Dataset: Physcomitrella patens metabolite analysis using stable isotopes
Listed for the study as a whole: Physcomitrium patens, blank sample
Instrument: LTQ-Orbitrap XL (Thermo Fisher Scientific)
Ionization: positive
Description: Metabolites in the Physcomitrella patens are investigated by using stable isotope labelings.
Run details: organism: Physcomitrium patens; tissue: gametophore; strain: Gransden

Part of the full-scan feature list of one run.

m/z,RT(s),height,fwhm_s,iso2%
700.352,1376,2.4e5,9,-
759.329,1376,2.0e5,9,-
357.155,1377,6.0e5,8,-
469.205,1377,5.4e5,11,-
431.132,1377,4.3e5,10,9
127.112,1377,3.6e5,10,-
447.095,1377,3.2e5,11,-
415.157,1377,2.8e5,10,-
109.101,1377,2.0e5,10,-
424.218,1377,1.6e5,12,-
443.173,1377,1.5e5,8,-
393.167,1379,4.1e5,8,-
452.213,1379,1.5e5,8,-
787.324,1379,1.5e5,6,-
753.304,1381,4.1e5,8,10
377.144,1381,1.7e5,9,-
409.207,1381,1.7e5,9,-
727.288,1382,5.8e5,8,-
667.261,1382,4.5e5,9,-
671.249,1382,3.5e5,11,-
363.212,1384,4.5e5,9,-
654.257,1385,8.9e5,9,-
623.255,1385,5.2e5,8,-
363.232,1385,2.9e5,11,-
395.134,1385,2.2e5,8,-
395.209,1385,2.0e5,9,-
363.207,1385,1.9e5,9,-
439.202,1387,3.1e5,8,-
535.275,1388,5.1e5,8,-
376.223,1390,1.1e6,8,-
553.286,1390,1.0e6,10,5
378.217,1390,9.3e5,8,-
377.220,1390,8.8e5,8,-
393.186,1390,3.5e5,8,-
393.162,1390,2.9e5,8,-
753.367,1390,2.1e5,11,-
275.201,1390,2.1e5,22,-
357.155,1391,7.3e5,8,-
541.265,1391,5.1e5,22,-
523.254,1391,3.1e5,22,-
815.355,1391,2.6e5,10,-
825.339,1391,2.1e5,8,-
146.126,1391,1.5e5,10,-
183.200,1393,1.5e5,9,-
183.170,1393,1.5e5,9,-
581.254,1393,1.5e5,8,-
428.360,1395,6.7e5,9,-
184.183,1395,3.4e5,9,-
766.336,1395,2.9e5,9,-
183.192,1395,2.0e5,12,-
787.361,1397,5.8e5,15,-
469.192,1397,4.5e5,9,-
486.218,1397,4.4e5,9,-
473.202,1397,3.9e5,9,-
361.231,1397,3.5e5,10,-
101.107,1397,3.3e5,10,-
505.314,1397,2.5e5,18,-
451.181,1397,1.9e5,9,-
1129.429,1398,6.8e5,11,-
1128.830,1398,4.8e5,11,-
183.181,1398,4.6e5,10,-
1129.629,1398,4.3e5,11,-
1128.631,1398,3.7e5,11,-
225.149,1398,3.4e5,11,-
417.176,1398,2.7e5,14,-
207.138,1398,2.5e5,11,-
183.194,1398,2.4e5,10,-
183.177,1398,2.3e5,9,-
609.256,1398,2.0e5,9,-
613.244,1398,2.0e5,11,-
189.127,1398,1.9e5,11,-
789.376,1400,8.2e5,9,-
231.050,1400,6.0e5,11,-
1129.229,1400,5.6e5,12,-
249.061,1400,5.5e5,11,-
1129.029,1400,5.1e5,11,-
1204.866,1400,4.7e5,7,-
1205.067,1400,4.7e5,7,-
412.218,1400,4.5e5,11,-
1204.666,1400,4.2e5,9,-
1204.466,1400,4.1e5,7,-
1205.267,1400,3.9e5,7,-
1204.267,1400,2.4e5,9,-
1124.434,1400,2.1e5,11,-
806.402,1400,2.0e5,7,-
129.127,1400,1.5e5,12,-
1204.066,1400,1.4e5,14,-
1125.232,1402,1.1e6,11,-
323.211,1402,7.7e5,7,-
407.173,1402,7.6e5,9,-
1125.032,1402,6.9e5,11,-
1124.833,1402,3.8e5,11,-
1124.634,1402,3.2e5,11,-
827.355,1402,3.1e5,9,-
1114.864,1402,2.2e5,9,-
125.115,1402,2.1e5,9,-
125.159,1402,2.1e5,9,-
125.137,1402,2.1e5,7,-
1115.064,1402,1.8e5,9,-
125.093,1402,1.7e5,7,-
